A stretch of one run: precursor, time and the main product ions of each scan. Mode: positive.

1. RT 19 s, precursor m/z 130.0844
84.0399	18
84.0756	60
85.0799	7
109.9500	6
113.9579	9
114.0869	8
130.0838	100

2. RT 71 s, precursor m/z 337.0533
105.0259	9
106.0340	11
183.0777	10
190.9615	6
319.2736	14
337.0565	100

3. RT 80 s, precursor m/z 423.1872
163.0580	7
177.0555	7
261.1238	7
284.1616	6
333.9123	8
356.9988	5
387.1259	6
407.8356	7
423.1870	100

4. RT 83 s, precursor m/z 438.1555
84.0419	8
102.0391	11
112.0180	8
119.0462	8
130.0432	15
143.0269	11
147.0356	8
153.0327	9
160.0053	10
170.0368	9
170.0589	17
177.0288	10
184.0602	8
189.0324	48
197.0453	14
205.0543	13
206.0864	14
215.0469	18
217.0758	9
233.0564	32
263.0236	9
279.1408	11
287.0774	17
299.0775	9
345.1083	11
362.0992	31
416.8677	8
438.1536	100

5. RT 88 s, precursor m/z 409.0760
123.0644	5
136.0607	7
175.1155	5
177.0527	44
199.0378	17
224.1024	5
233.0228	4
270.0214	5
280.9472	5
281.1082	12
286.8916	8
309.0182	5
337.0019	9
340.9293	5
340.9988	5
344.0132	5
344.1325	5
385.0884	9
391.0657	4
409.0794	100

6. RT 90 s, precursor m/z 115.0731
97.0332	8
97.0586	12
115.0746	100

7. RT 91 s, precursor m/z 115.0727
90.9465	13
97.0609	48
98.0678	6
115.0735	100

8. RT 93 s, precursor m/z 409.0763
86.0540	9
105.0097	7
105.0272	8
117.0290	13
145.0301	10
149.0590	9
163.0311	6
177.0550	35
178.0604	7
180.0625	8
189.9832	7
192.1345	6
199.0020	6
199.0338	16
210.0709	10
213.0373	6
223.0652	6
230.9942	5
233.0234	60
264.9653	8
280.9979	7
327.0714	9
340.6804	5
343.0015	7
351.3825	4
392.9726	7
404.2607	4
409.0782	100

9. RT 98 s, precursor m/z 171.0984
84.9566	37
89.9342	33
105.0308	100
125.9598	48
130.0023	28
132.0020	30
141.0215	28
143.9945	45
148.0202	40
149.0097	37
152.0599	53
154.9405	90
155.1045	65
162.0062	37

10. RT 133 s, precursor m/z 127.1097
109.0780	3
109.0981	100
110.1009	12
127.1094	11

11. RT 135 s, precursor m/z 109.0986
82.0701	8
87.0023	12
109.0995	100

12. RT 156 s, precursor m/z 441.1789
141.0876	3
143.0288	3
203.0516	3
211.1481	3
227.0524	3
237.1528	2
240.0082	4
245.0630	2
246.9909	2
252.1354	4
271.0369	3
276.1297	2
288.8532	3
289.0659	5
290.0557	2
311.1159	3
319.2072	3
337.0572	3
355.1736	4
357.1180	4
379.1750	2
397.1915	15
398.1938	6
422.2112	3
423.1678	2
426.2337	3
441.1758	100

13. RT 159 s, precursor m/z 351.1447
81.0302	6
88.0365	5
121.1003	7
127.0023	16
127.0397	5
194.9542	7
217.1431	6
229.1670	9
247.1330	55
248.1451	5
253.0282	5
265.1376	19
265.3088	9
300.9451	7
312.1748	7
316.1108	10
320.0642	9
326.7068	7
327.0301	6
328.1172	5
329.1903	6
343.2115	8
344.1185	6
344.9831	8
346.1912	7
346.7087	6
348.1876	9
351.1445	100

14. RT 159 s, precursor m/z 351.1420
85.0251	4
86.1053	6
101.0554	2
122.0655	3
124.0809	6
126.9970	8
147.0465	5
164.9987	4
177.0547	4
177.1149	5
196.1270	3
200.9967	3
207.0473	4
228.0310	5
243.0443	6
247.1304	36
248.1299	6
249.1348	3
263.1005	5
265.1436	13
283.0883	3
291.2010	3
297.0522	4
299.0589	6
305.0180	5
329.1837	9
349.1884	3
351.1435	100

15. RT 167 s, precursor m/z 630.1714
85.0292	5
129.0542	4
147.0659	4
153.0148	23
171.0297	7
174.0006	4
177.0538	20
195.0270	7
219.0216	5
303.0868	100
304.0893	19
340.0763	4
344.0194	5
345.0931	6
359.0457	12
377.0592	10
395.0649	8
419.0631	4
431.1364	8
449.1425	18
450.1504	5
465.1416	23
466.1411	9
476.1142	34
477.1228	6
483.1148	7
611.1995	9
630.1707	36

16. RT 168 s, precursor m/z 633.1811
85.0322	2
124.9935	3
129.0639	4
153.0170	5
177.0567	3
178.0599	3
197.0088	3
208.9927	3
219.0619	3
303.0863	13
304.0858	3
305.0919	3
331.1031	6
341.0425	3
377.0570	8
395.0606	13
395.1099	4
396.0544	3
445.1165	2
476.1155	13
479.1319	2
483.1204	4
521.1033	4
589.1345	3
630.1670	9
630.6738	17
631.1746	12
633.1839	100

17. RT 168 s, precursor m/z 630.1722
153.0179	23
154.0187	6
163.0623	8
175.0799	7
177.0542	17
178.0592	12
281.0638	8
285.0782	6
291.7049	7
303.0872	100
304.0891	25
305.1013	9
325.0670	6
327.0181	7
331.0660	11
331.1029	6
377.0610	6
378.0579	7
431.1367	9
447.1372	9
449.1466	19
465.1427	24
466.1514	12
475.1150	6
476.1174	32
521.1069	10
611.1898	11
630.1683	17

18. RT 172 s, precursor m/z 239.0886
175.0344	4
182.9460	4
187.0294	4
190.9603	3
191.0209	4
197.9959	8
199.1309	3
205.0070	5
217.0198	6
219.1224	7
222.0172	8
223.0584	5
224.0276	7
224.9466	8
225.0299	7
225.1342	5
231.0786	5
235.9974	5
239.0876	100

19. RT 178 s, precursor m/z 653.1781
146.0575	7
146.9928	5
158.0576	5
187.0603	5
215.0460	5
245.0392	6
260.9925	4
291.0724	4
298.1082	5
304.1176	5
304.8773	4
323.2411	4
327.1135	5
332.0474	22
333.0580	8
347.0769	100
348.0391	5
348.0730	7
394.9129	5
487.9418	4
555.7724	5
563.0324	4
585.0419	5
610.1451	6
635.1567	5
650.3367	4
651.1479	5
653.1831	13

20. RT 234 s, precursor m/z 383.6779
113.1323	10
149.0083	10
187.0656	11
197.0294	8
215.0293	9
232.9254	6
234.0055	10
243.9065	9
245.1224	11
252.1387	9
298.1310	5
311.9413	6
343.8688	6
347.1397	7
356.1243	6
360.6632	18
367.1631	5
368.6747	7
369.1847	8
372.0246	13
374.6776	26
375.1616	12
381.6647	10
381.8228	6
383.6788	100

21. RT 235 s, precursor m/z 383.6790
119.0800	11
181.1679	7
192.8795	4
193.0847	9
213.0535	6
216.0703	10
218.0938	8
231.0862	7
234.9921	7
237.0438	8
243.0372	10
255.0954	7
264.1445	9
267.8053	6
304.1241	11
320.2146	12
325.1140	8
347.1855	5
354.6592	10
362.1846	11
368.6781	28
369.1742	4
370.1649	5
374.6758	13
382.1664	9
383.6792	100

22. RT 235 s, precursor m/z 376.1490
130.0604	10
132.9556	6
157.0810	7
222.9841	17
223.0951	6
226.1251	13
254.1081	19
263.9249	10
277.0119	8
292.1077	16
323.1025	5
326.0895	11
361.0779	8
374.1516	12
376.1490	100

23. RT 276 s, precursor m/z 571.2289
105.0796	5
117.0694	5
126.9938	7
127.0390	6
131.0007	8
147.0534	5
148.1038	6
159.0839	7
159.1209	28
160.1206	6
177.1319	9
183.1074	5
189.0351	4
219.1349	4
223.0491	6
305.1654	5
320.8879	5
323.1756	18
327.1149	5
347.1857	6
347.9081	5
386.9557	5
404.9572	4
416.3493	4
535.9540	6
569.2878	7
569.3199	7
571.2268	100

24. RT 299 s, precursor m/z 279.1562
80.9456	5
102.0600	7
105.0673	5
175.0411	8
177.0073	7
202.1044	4
202.9775	6
212.1336	5
214.9183	5
216.9315	3
223.0788	3
224.9225	6
229.0063	7
236.9337	5
237.9621	6
248.9029	5
261.0073	6
264.0157	6
266.0755	3
279.1601	100

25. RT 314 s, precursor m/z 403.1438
165.0214	1
183.0236	3
204.0802	2
207.0300	1
211.0266	1
258.0496	2
259.0579	3
310.0871	1
311.0530	1
312.0723	1
313.0751	2
326.9700	2
327.0889	3
328.0831	2
329.0317	1
329.0669	1
330.0780	1
345.0450	2
355.0880	3
357.1024	2
358.0530	2
362.2853	2
373.0918	33
374.0977	9
383.2704	2
388.1143	8
401.3177	1
403.1405	100

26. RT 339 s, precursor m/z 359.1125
147.0440	3
148.0533	4
162.0695	2
163.0735	3
169.0639	3
226.0520	5
232.9546	3
253.0566	2
254.0650	2
265.9655	4
282.0506	2
283.0679	4
286.0340	3
298.0836	41
301.0754	4
310.0496	2
314.0830	5
315.1038	4
326.0806	26
327.0520	3
329.0727	6
330.0759	4
333.1767	3
343.0719	11
344.0905	28
344.3277	3
345.0952	11
359.1161	100

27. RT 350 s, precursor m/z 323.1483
186.0268	8
210.9414	4
224.9496	9
246.9889	12
248.0283	10
274.1283	8
309.2232	7
321.2443	7
323.1525	100

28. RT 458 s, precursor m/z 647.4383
87.0389	10
89.0378	9
89.0540	36
121.0604	13
133.0836	48
135.1191	13
163.1141	10
165.0865	12
175.0937	14
177.1146	20
178.1132	21
210.1131	9
232.1797	10
233.1896	31
234.1861	9
250.2234	9
255.1517	9
265.1628	18
277.2151	33
278.2267	10
321.2517	27
327.1985	13
357.7953	10
365.7022	9
433.2580	9
535.3168	18
644.3700	9
647.4417	100

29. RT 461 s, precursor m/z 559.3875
89.0575	17
103.0568	6
131.0665	7
133.0868	15
159.1168	5
177.1163	16
178.1124	9
192.1109	6
207.1371	5
221.1411	9
233.1895	17
235.1387	7
251.0770	7
253.1203	5
275.2388	5
277.2174	35
279.1544	6
297.1759	6
321.2421	21
361.2383	6
447.2624	22
448.2271	8
471.0626	5
471.3556	6
490.0149	7
542.3785	6
553.7747	7
559.3885	100

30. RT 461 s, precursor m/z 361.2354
231.0475	7
293.1050	6
361.2382	100

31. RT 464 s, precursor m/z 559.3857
89.0565	36
119.0469	14
121.1047	13
133.0844	51
134.0903	12
150.0687	12
164.9860	17
177.1089	40
221.1410	23
233.1908	30
239.1397	15
241.1126	10
259.2119	15
266.1641	11
277.2211	22
283.1705	14
303.2102	11
309.1807	11
315.8233	13
353.8905	15
354.2328	11
365.2687	23
430.5199	17
434.9230	15
447.2603	55
488.8594	13
556.3468	16
559.3889	100

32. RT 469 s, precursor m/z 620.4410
87.0382	4
89.0552	11
113.1376	2
119.0942	2
121.0612	6
133.0828	13
134.0887	2
147.0802	2
149.1318	2
157.0259	2
163.1115	3
165.0950	4
177.1075	5
178.1177	2
231.1845	3
233.1899	13
234.2039	3
277.2185	11
279.1031	2
287.1422	2
315.1789	2
321.2516	3
447.2600	2
492.3148	2
515.3312	2
603.4095	32
604.4199	8
620.4415	100

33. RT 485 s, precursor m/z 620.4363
87.0389	5
89.0524	5
119.0653	2
119.0849	2
121.0611	9
122.0670	2
133.0840	15
149.0971	3
150.0658	3
165.0897	7
169.0187	2
175.0957	4
177.1091	4
207.1364	2
209.1172	3
215.0903	3
217.1653	2
221.1401	4
233.1899	20
259.1801	2
277.2191	14
278.2211	4
297.1734	2
309.1808	2
491.2782	3
603.4124	19
604.4180	4
620.4413	100

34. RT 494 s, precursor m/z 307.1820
131.0860	10
132.9258	7
146.1101	7
147.0554	24
161.1347	93
162.1299	7
246.8049	6
246.9376	8
274.8539	9
305.1479	8
307.1858	100

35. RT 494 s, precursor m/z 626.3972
127.0332	4
155.0661	6
171.0683	5
185.0821	5
202.0822	4
216.0987	3
229.1029	3
287.1426	3
293.8908	3
303.1422	2
331.1739	3
364.8860	2
375.2034	3
389.0235	4
391.2018	5
403.9286	3
416.3934	4
435.1833	3
513.2720	4
551.3491	2
553.1088	3
553.2854	2
565.7794	3
577.2366	4
616.4358	4
619.5960	2
621.8541	3
626.4000	100

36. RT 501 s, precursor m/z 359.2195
90.0561	15
221.1435	15
275.9856	16
359.2241	100

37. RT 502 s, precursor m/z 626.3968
127.0334	8
133.0841	5
142.0486	4
156.0662	5
167.9830	4
171.0577	3
202.0643	4
215.0901	5
227.1246	3
232.0916	4
249.0374	4
279.2236	4
281.8567	4
375.1967	5
376.2017	3
379.1795	4
391.2016	6
403.1696	5
418.8694	3
423.8794	3
514.2009	5
545.2253	3
553.3003	8
568.9911	7
623.0370	4
623.2474	4
623.4563	8
626.3980	100

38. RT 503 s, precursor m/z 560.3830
122.0645	14
133.0876	11
149.1005	12
164.0709	9
165.0902	13
166.0943	9
175.0943	8
177.1133	9
189.1184	8
191.1099	25
209.1197	18
221.1456	13
232.1758	11
233.1851	27
235.0369	10
243.0803	11
277.2185	31
278.2223	17
283.1716	11
359.2032	12
370.9180	16
409.3119	11
444.9745	10
447.2943	12
450.4462	9
478.1918	9
516.3503	9
560.3878	100

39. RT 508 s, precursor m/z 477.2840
103.0514	3
166.0984	3
235.1195	3
279.2293	3
299.1689	4
411.2330	3
411.7290	4
427.3127	5
431.2438	3
431.7818	5
432.2844	6
434.2510	4
434.7559	4
437.2393	4
444.3435	4
445.7667	7
450.2842	3
454.3105	5
456.2725	8
459.2876	4
467.2841	3
468.5058	3
471.3310	4
473.3010	3
473.3328	3
474.2595	3
474.3315	7
477.2833	100

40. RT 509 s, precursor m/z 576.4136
89.0409	3
89.0567	12
121.0642	3
133.0828	17
147.0761	4
148.0841	2
163.1110	2
165.0930	6
171.0646	2
177.1114	2
191.1139	3
215.0875	2
233.1934	17
237.1499	2
253.1385	2
277.2169	13
278.2176	3
321.2508	2
375.1905	2
421.9451	2
447.2609	7
515.0445	2
541.8099	2
559.3865	37
559.4482	4
560.3926	8
561.3896	3
576.4150	100

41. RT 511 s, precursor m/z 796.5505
87.0395	3
89.0565	18
90.0608	4
119.0454	4
121.0619	2
132.0733	3
133.0868	12
135.0841	3
163.1142	3
175.1120	4
177.1179	5
208.0791	3
233.0643	3
233.1920	17
234.1653	2
259.2070	2
271.2637	2
277.2143	4
278.2334	5
287.1467	2
322.2422	3
505.8664	3
627.6982	3
698.7459	3
779.4825	4
779.5164	4
780.5204	3
796.5466	100

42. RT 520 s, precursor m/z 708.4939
87.0380	7
89.0556	22
90.0623	3
121.0639	14
133.0837	24
147.0825	9
151.0727	7
155.0555	3
165.0949	5
177.0976	4
191.1034	3
233.1912	16
243.1230	4
275.2096	4
277.2200	22
278.1750	3
278.2173	8
290.1275	3
301.1516	3
337.2726	4
353.2338	3
419.2255	4
435.2225	5
666.2128	3
679.7415	4
691.4709	16
692.4715	3
708.4952	100

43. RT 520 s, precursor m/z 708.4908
89.0554	13
90.0611	8
119.0831	3
121.0625	8
124.0827	6
133.0867	16
147.0725	3
149.0972	3
165.0903	10
166.0880	3
177.1169	10
179.1122	4
191.1063	3
207.1254	4
219.0735	3
221.1415	9
233.1895	16
234.1979	4
277.2189	21
463.2629	3
568.8643	3
569.9717	3
673.4665	3
691.4685	15
692.4673	4
693.4484	4
694.2947	3
708.4944	100

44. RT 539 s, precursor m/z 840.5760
89.0557	3
90.0623	3
113.1250	5
118.0759	3
122.0641	3
133.0870	4
146.0669	3
147.0762	3
155.0651	3
165.0931	5
166.0955	4
177.1067	4
209.1040	4
227.1253	3
233.1945	13
259.2035	4
277.2147	12
278.8596	3
279.1586	3
373.1161	3
388.2465	3
435.2275	3
630.8354	3
823.5341	6
823.5803	7
824.5519	4
829.2569	3
840.5743	100

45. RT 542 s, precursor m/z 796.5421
89.0561	14
121.0618	5
133.0600	2
133.0859	3
148.0794	3
149.0940	3
175.0981	5
177.0946	2
183.0869	3
214.8713	2
221.1408	4
231.1911	4
232.9794	3
233.1899	12
239.1542	2
247.2046	3
271.2090	2
277.2170	14
321.2372	4
322.2326	4
409.2718	3
619.2724	3
745.1779	2
758.7178	2
764.9639	2
779.5280	8
780.5175	6
796.5421	100

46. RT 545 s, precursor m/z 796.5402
87.0418	7
89.0553	9
133.0844	15
135.0953	4
147.0871	4
151.0023	4
175.0945	6
177.1098	10
177.1320	3
178.1129	4
232.0836	5
233.1915	11
234.1945	4
259.1273	5
262.1494	3
277.2176	12
287.1485	5
301.0991	4
309.1907	10
342.7974	4
347.1548	3
413.3128	4
625.4120	3
722.6666	4
729.4389	6
747.2584	4
779.5151	5
796.5416	100

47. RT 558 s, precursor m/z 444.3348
90.0555	8
121.0637	18
129.0685	6
136.0847	8
149.0978	6
165.0835	7
175.0952	7
177.1328	8
181.0262	8
215.1814	4
233.1944	37
300.8979	6
315.1838	57
315.9528	6
318.1952	6
341.2018	5
363.1760	4
370.0109	9
382.0022	7
405.2578	4
415.7180	4
420.2141	9
427.2549	7
427.3135	100
428.3086	48

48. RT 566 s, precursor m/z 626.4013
90.0582	3
123.0437	3
177.1047	2
186.0917	3
199.0913	4
216.0969	2
229.1055	3
232.9138	3
259.1122	5
260.0349	3
262.0995	2
275.1153	3
287.1206	5
288.1531	2
347.1824	2
366.8509	3
375.2050	3
428.8698	2
482.2557	3
513.2551	3
517.4895	3
518.7640	2
560.3167	2
564.4727	3
605.7528	4
623.2582	3
623.4363	3
626.3947	100

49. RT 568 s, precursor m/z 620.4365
89.0560	9
121.0623	5
131.0653	2
133.0839	9
149.0844	2
159.1129	2
163.1065	1
171.0549	1
175.0954	2
177.1122	3
209.1179	2
215.0840	2
221.1394	4
233.1910	10
234.1891	2
243.1245	2
259.1982	2
265.1630	3
277.2192	9
278.2180	4
321.2451	2
491.2991	3
541.3743	1
603.4146	21
603.4764	1
604.4128	9
605.4120	2
620.4415	100

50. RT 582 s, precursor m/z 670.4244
111.0399	2
127.0355	2
136.1050	3
155.0671	3
159.0528	3
171.0587	2
188.0592	2
231.1087	2
233.1921	2
234.1965	2
243.1346	4
252.8834	3
287.1435	4
330.0573	2
331.1700	7
347.1666	3
435.2200	3
442.7908	2
538.3416	2
556.8022	2
577.6329	3
579.9484	2
597.3326	2
611.3325	2
614.5186	2
667.4736	3
668.4608	2
670.4219	100

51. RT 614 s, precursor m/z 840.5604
89.0534	2
118.0680	3
121.0656	4
133.0840	6
147.0758	6
149.0977	2
159.1034	3
165.0988	3
165.1151	3
177.1141	9
191.1020	4
193.1191	4
221.1409	3
233.1906	9
277.2197	3
277.2397	3
287.1451	3
341.1930	4
353.1684	3
381.0255	4
447.3232	3
491.3803	3
496.3256	4
551.3125	3
662.7391	3
823.5369	6
824.5584	3
840.5676	100

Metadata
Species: Citrus sinensis
MS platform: maXis 4G
Material: leaf
Extract: ethanol (100%)
Data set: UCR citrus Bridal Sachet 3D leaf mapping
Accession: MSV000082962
